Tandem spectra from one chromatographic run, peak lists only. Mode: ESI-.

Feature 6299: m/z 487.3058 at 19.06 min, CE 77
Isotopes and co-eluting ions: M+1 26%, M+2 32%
61.9883 394, 79.9571 907, 80.9647 619, 96.0093 650, 96.9599 915, 105.1261 358, 127.0514 1000, 128.0349 892, 145.0973 384, 150.9842 438, 375.1680 351, 390.0740 444, 480.4216 390.

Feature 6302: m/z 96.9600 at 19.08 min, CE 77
77.9694 28, 78.9589 37, 78.9665 23, 79.9571 333, 96.9599 1000.

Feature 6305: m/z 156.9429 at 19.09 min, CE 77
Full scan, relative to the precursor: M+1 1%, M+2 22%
90.9712 1000.

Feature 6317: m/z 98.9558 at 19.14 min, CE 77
50.9708 7, 60.9927 45, 69.0347 10, 71.0133 11, 79.9570 22, 80.9566 42, 80.9607 9, 81.9530 321, 81.9612 40, 82.9535 9, 98.9557 1000.

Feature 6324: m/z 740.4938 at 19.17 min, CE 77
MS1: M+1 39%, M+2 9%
61.9880 1000, 81.0342 23, 83.0500 36, 225.1604 23.

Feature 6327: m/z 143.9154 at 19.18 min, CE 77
56.9954 364, 60.9928 116, 76.9912 42, 79.9572 27, 80.9166 36, 99.9257 1000, 100.9258 147, 100.9855 38, 143.9156 40.

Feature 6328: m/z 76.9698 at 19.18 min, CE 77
59.9669 99, 72.6974 10, 76.9698 1000.

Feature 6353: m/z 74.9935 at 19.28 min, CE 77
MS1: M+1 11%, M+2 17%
55.7485 12, 58.8855 11, 59.9671 11, 74.9936 1000.

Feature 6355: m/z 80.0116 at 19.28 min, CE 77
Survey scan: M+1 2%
60.9927 809, 61.9879 1000, 63.9621 500.

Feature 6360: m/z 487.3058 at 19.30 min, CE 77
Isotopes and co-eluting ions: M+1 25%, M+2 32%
79.9570 550, 80.9651 685, 96.0089 814, 96.9598 1000, 99.8789 448, 99.9077 588, 112.0987 459, 127.0513 972, 202.0109 445, 239.1212 515, 244.8802 543, 291.7255 556.

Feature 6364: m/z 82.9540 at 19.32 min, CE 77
66.9589 165, 82.9540 1000.

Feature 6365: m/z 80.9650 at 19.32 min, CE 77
54.9425 16, 61.9880 39, 65.9068 16, 80.9650 1000.

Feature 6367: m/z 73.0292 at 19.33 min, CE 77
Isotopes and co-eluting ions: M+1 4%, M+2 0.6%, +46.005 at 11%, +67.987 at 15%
54.2598 32, 57.9929 45, 70.8808 42, 73.0292 1000.

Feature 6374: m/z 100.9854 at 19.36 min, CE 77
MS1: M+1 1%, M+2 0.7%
56.9954 1000, 60.9927 652, 61.9881 35.

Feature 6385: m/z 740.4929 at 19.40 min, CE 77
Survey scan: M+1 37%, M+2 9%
61.9880 1000, 83.0501 21, 225.1612 22.

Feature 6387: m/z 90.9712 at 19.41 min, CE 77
59.0135 18, 59.9668 8, 74.9906 34, 75.9620 16, 90.9712 1000.

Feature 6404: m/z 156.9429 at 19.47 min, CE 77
90.9712 1000, 156.9433 21.

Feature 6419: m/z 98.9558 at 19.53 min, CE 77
60.9928 71, 80.9566 52, 81.9530 339, 98.9557 1000.

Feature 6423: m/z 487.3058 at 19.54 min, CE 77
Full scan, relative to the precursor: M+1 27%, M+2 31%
56.0387 367, 79.9571 855, 85.0638 434, 96.0086 552, 127.0513 1000, 128.0352 654, 145.0620 505, 185.8041 469.

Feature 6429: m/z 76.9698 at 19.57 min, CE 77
59.9668 81, 75.0102 10, 76.9698 1000.

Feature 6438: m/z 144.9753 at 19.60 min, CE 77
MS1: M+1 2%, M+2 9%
56.9954 327, 60.9928 110, 83.0499 26, 99.9257 1000, 100.9258 174, 100.9854 33, 101.0606 21, 101.9238 48, 102.0556 21.

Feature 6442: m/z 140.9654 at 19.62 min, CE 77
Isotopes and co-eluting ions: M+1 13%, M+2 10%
56.9953 66, 59.9850 22, 60.9927 36, 74.9935 1000, 75.9944 146, 78.9186 141, 79.9570 31, 92.0637 29, 97.9312 165, 98.0607 36, 113.0239 21.

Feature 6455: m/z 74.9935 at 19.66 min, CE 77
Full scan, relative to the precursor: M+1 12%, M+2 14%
65.1112 11, 72.9930 12, 74.9935 1000.

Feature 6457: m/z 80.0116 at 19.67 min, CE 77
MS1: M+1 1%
60.9927 452, 61.9879 1000, 63.9618 435, 65.0141 333.

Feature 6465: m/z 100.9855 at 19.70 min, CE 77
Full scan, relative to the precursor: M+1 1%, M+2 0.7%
56.9954 1000, 60.9927 692, 61.9880 39, 71.0111 22, 100.9852 24.

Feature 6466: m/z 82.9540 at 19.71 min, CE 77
66.9589 171, 82.9540 1000.

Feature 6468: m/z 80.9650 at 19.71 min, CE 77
61.9880 63, 63.9623 21, 80.9650 1000.

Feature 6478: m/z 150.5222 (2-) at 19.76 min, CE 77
51.0296 132, 58.6533 131, 59.0133 194, 75.9943 244, 76.9910 178, 79.9571 515, 80.9648 228, 101.7316 145, 102.8628 157, 107.0500 237, 108.0450 149, 112.0036 187, 123.0085 203, 123.0324 224, 136.0169 307, 155.0223 1000, 168.9483 964, 221.0347 166.

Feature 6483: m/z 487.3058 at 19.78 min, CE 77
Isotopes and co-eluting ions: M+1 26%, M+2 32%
63.0515 512, 79.9570 1000, 80.9649 614, 96.0088 565, 191.1293 607, 234.7839 566, 344.2115 634.

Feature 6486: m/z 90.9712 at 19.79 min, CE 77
59.0134 15, 59.9669 7, 74.9905 25, 75.9621 10, 90.9712 1000.

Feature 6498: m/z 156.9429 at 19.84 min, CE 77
90.9712 1000, 156.9431 21.

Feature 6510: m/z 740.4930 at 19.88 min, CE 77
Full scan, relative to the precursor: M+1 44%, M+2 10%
61.9880 1000, 83.0500 22.

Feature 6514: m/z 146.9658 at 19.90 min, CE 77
59.0134 21, 61.9880 1000, 79.9571 99, 85.0293 46, 87.0085 28, 92.0654 45, 101.9239 60, 102.0561 23.

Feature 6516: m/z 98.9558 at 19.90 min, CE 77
60.0088 24, 60.9927 110, 66.9724 18, 79.9570 26, 80.9566 33, 81.9530 372, 98.9558 1000.

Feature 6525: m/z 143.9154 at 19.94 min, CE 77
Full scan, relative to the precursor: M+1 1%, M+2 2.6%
56.9954 294, 60.9928 93, 76.9912 35, 80.9166 33, 83.0500 25, 99.9257 1000, 100.9257 126, 100.9853 33, 143.9156 40.

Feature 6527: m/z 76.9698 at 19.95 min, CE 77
50.9654 9, 59.9669 109, 62.0359 10, 76.9698 1000.

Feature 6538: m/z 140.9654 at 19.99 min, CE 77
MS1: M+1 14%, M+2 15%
56.9953 46, 59.9849 32, 60.9926 39, 74.9935 1000, 75.9942 142, 78.9187 132, 79.9572 36, 92.0657 33, 97.9312 172, 98.0609 31.

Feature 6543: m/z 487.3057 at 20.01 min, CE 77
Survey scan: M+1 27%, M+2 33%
53.9056 646, 73.9588 776, 79.9573 1000, 127.0417 946, 131.0287 887, 325.8072 945.

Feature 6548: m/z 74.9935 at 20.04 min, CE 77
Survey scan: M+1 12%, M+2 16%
60.4574 12, 67.6560 10, 72.3905 10, 74.9935 1000.

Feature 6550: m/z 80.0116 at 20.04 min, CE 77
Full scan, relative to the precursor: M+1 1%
60.9927 784, 61.9082 351, 61.9879 1000, 63.9622 657.

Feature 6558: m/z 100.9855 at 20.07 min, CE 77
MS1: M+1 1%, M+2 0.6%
56.9954 1000, 60.9927 680, 61.9880 38, 100.9856 27.

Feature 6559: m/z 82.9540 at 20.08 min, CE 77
66.9589 178, 82.9540 1000.

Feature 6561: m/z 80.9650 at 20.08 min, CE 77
61.9879 50, 63.9621 30, 80.9650 1000.

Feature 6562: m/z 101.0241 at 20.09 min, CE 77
56.9954 1000, 60.9927 737, 61.9880 41, 71.0109 30.

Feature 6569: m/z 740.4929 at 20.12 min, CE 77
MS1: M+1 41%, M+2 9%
61.9880 1000, 83.0502 25.

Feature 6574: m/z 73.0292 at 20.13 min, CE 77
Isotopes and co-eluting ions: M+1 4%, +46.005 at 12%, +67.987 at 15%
63.7954 43, 73.0292 1000.

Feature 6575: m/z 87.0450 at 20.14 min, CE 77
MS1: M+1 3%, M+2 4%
55.9098 73, 87.0450 1000.

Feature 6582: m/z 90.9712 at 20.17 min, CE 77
59.0134 18, 59.9668 10, 74.9904 25, 75.9619 13, 90.9712 1000.

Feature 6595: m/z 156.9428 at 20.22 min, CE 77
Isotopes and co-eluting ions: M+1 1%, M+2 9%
90.9712 1000.

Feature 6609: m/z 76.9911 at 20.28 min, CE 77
51.9708 57, 59.9669 659, 73.4990 74, 74.9938 61, 76.9911 1000.

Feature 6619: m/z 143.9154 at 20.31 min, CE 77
56.9954 281, 60.9927 86, 76.9911 38, 79.9569 25, 80.9165 32, 99.9257 1000, 100.9257 131, 100.9853 25, 143.9154 47.

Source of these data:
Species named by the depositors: Mus musculus
Acquired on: Thermo Q Exactive Orbitrap
Preparation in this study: Stool homogenized in 50% acetonitrile, extracted with cold methanol containing labelled internal standards; 10 uL injected on HILIC (ZIC-pHILIC) LC-MS, Q Exactive Orbitrap, full scan with polarity switching, 85-1275 m/z; IDEOM processing.
Study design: Germ-free NOD mice were colonized with stool microbiota from human trial participants who did or did not respond to short-chain fatty acid biotherapy. Stool metabolomes of the pups were compared between mice receiving responder and non-responder microbiota.
Run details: material: Feces; chromatography: HILIC; Merck SeQuant ZIC-pHILIC (150 x 2.1mm,5um)
Study: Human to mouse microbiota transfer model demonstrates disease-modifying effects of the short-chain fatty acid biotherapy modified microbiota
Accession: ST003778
